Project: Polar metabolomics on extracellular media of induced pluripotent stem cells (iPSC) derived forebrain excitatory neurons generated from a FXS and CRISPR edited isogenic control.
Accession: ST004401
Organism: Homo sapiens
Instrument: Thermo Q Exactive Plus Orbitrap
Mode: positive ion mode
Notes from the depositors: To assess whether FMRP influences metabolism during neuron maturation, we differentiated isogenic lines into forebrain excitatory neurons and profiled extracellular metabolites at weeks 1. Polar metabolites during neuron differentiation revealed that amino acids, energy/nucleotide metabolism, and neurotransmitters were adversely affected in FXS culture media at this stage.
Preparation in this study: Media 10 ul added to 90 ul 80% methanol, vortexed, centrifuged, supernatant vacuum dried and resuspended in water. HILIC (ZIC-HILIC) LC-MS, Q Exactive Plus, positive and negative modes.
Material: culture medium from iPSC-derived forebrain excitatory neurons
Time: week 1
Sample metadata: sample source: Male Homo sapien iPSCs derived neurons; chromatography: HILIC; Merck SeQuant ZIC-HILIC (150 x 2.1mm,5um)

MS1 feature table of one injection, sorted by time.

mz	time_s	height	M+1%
118.092	661	3.6e4	-
299.930	661	3.2e4	-
405.913	661	3.1e4	-
228.123	661	2.8e4	-
376.820	661	2.8e4	-
286.237	661	2.2e4	-
496.769	661	2.2e4	-
212.106	663	7.5e4	-
212.104	663	6.2e4	-
470.881	663	5.6e4	-
166.014	663	4.0e4	-
371.864	663	3.7e4	-
257.930	663	3.6e4	-
107.071	663	3.0e4	-
486.858	663	2.9e4	-
326.280	663	2.6e4	-
85.051	663	2.4e4	-
83.050	663	1.9e4	-
175.144	663	1.7e4	-
338.924	664	4.2e4	-
254.175	664	3.7e4	-
160.097	664	3.4e4	-
280.162	664	3.0e4	-
391.958	664	2.5e4	-
283.165	664	2.5e4	-
147.055	664	2.3e4	-
183.113	664	2.0e4	-
171.157	664	1.8e4	-
235.950	664	1.7e4	-
350.932	666	4.2e4	-
481.903	666	3.1e4	-
309.964	666	3.0e4	-
232.118	666	2.7e4	-
168.077	666	2.6e4	-
200.165	666	2.0e4	-
199.108	666	2.0e4	-
297.897	667	1.0e5	-
396.913	667	6.5e4	-
366.909	667	5.7e4	-
465.925	667	5.4e4	-
